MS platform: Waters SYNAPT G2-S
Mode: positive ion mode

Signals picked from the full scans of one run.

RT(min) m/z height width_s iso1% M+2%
18.07 259.8933 4.0e2 56 - -
18.07 388.8409 3.5e2 36 - -
18.07 377.8540 3.5e2 28 - -
18.15 242.8767 9.7e2 48 - -
18.15 506.8140 6.0e2 25 - -
18.15 342.8459 4.9e2 48 - -
18.15 160.9649 4.4e2 53 - -
18.15 347.8581 4.2e2 35 - -
18.21 280.8748 1.1e3 76 - -
18.21 242.8730 8.6e2 76 - -
18.21 360.8490 7.1e2 132 - -
18.21 278.8949 6.7e2 25 - -
18.21 193.9065 5.8e2 140 - -
18.21 324.8369 5.7e2 60 - -
18.21 295.8373 5.7e2 92 - -
18.21 269.8755 5.3e2 48 - -
18.21 127.9795 5.1e2 127 - -
18.21 202.8725 4.8e2 68 - -
18.21 420.8221 4.8e2 36 - -
18.28 438.8305 7.7e2 68 - -
18.28 304.8809 7.0e2 64 - -
18.28 114.9701 5.5e2 84 - -
18.28 289.8573 5.1e2 60 - -
18.28 141.0719 5.0e2 40 - -
18.28 245.8665 4.6e2 36 - -
18.28 410.8275 3.1e2 40 - -
18.34 210.9090 8.0e2 99 - -
18.34 248.8799 6.0e2 36 - -
18.34 298.8424 4.7e2 129 - -
18.42 252.9081 1.5e3 56 - -
18.42 316.8686 1.1e3 351 - -
18.42 186.9124 6.8e2 168 - -
18.42 318.9052 5.7e2 147 - -
18.42 330.8898 5.6e2 64 - -
18.42 120.0241 5.4e2 31 - -
18.42 317.8195 5.3e2 72 - -
18.42 422.8246 4.5e2 63 - -
18.42 448.8217 4.3e2 20 - -
18.42 425.7923 4.1e2 28 - -
18.42 137.9640 3.9e2 40 - -
18.42 332.9483 3.8e2 64 - -
18.48 376.8538 9.9e2 48 - -
18.48 242.9241 9.7e2 213 - -
18.48 220.8666 8.7e2 172 - -
18.48 201.8872 8.3e2 160 - -
18.48 228.8974 7.1e2 127 - -
18.48 202.9293 6.6e2 56 - -
18.48 330.8827 6.2e2 48 - -
18.48 177.1275 6.0e2 269 - -
18.48 336.8769 5.9e2 124 - -
18.48 414.8370 5.7e2 41 - -
18.48 242.8840 5.3e2 35 - -
18.48 225.9142 5.1e2 72 - -
18.54 310.8697 9.2e2 64 - -
18.54 250.9186 7.8e2 60 - -
18.54 244.9141 5.6e2 23 - -
18.54 385.8407 5.3e2 40 - -
18.54 322.8639 5.2e2 51 - -
18.54 368.8408 5.1e2 72 - -
18.54 422.8538 4.5e2 44 - -
18.54 434.8511 4.3e2 44 - -
18.54 127.9560 4.2e2 60 - -
18.54 418.8256 3.4e2 33 - -
18.61 244.9209 6.4e2 31 - -
18.61 394.8163 6.0e2 40 - -
18.61 170.9623 5.9e2 28 - -
18.61 209.9273 5.0e2 36 - -
18.61 368.8327 4.7e2 43 - -
18.61 406.8032 4.0e2 79 - -
18.61 231.8948 3.2e2 33 - -
18.67 294.8968 7.6e2 112 - -
18.67 402.8134 7.5e2 79 - -
18.67 256.8929 7.4e2 36 - -
18.67 320.8685 7.1e2 56 - -
18.67 325.8385 6.2e2 120 - -
18.67 370.8740 5.4e2 60 - -
18.67 424.8956 5.3e2 165 - -
18.67 142.9640 5.2e2 89 - -
18.67 440.7659 3.7e2 28 - -
18.75 318.8257 1.0e3 64 - -
18.75 302.8543 7.8e2 104 - -
18.75 260.8838 7.0e2 36 - -
18.75 363.8605 6.7e2 84 - -
18.75 273.8655 6.1e2 109 - -
18.75 266.9001 3.7e2 49 - -
18.75 462.7992 3.2e2 33 - -
18.81 168.9544 7.7e2 221 - -
18.81 386.8100 5.6e2 28 - -
18.81 340.8660 5.4e2 148 - -
18.81 278.9051 5.1e2 20 - -
18.81 294.8913 5.1e2 25 - -
18.81 425.7981 4.8e2 33 - -
18.81 168.9199 3.5e2 36 - -
18.89 304.8959 1.0e3 36 - -
18.89 408.7940 7.3e2 68 - -
18.89 358.8556 7.0e2 84 - -
18.89 242.8722 5.6e2 31 - -
18.89 380.8369 5.6e2 23 - -
18.89 444.8066 4.9e2 188 - -
18.89 378.8386 4.8e2 43 - -
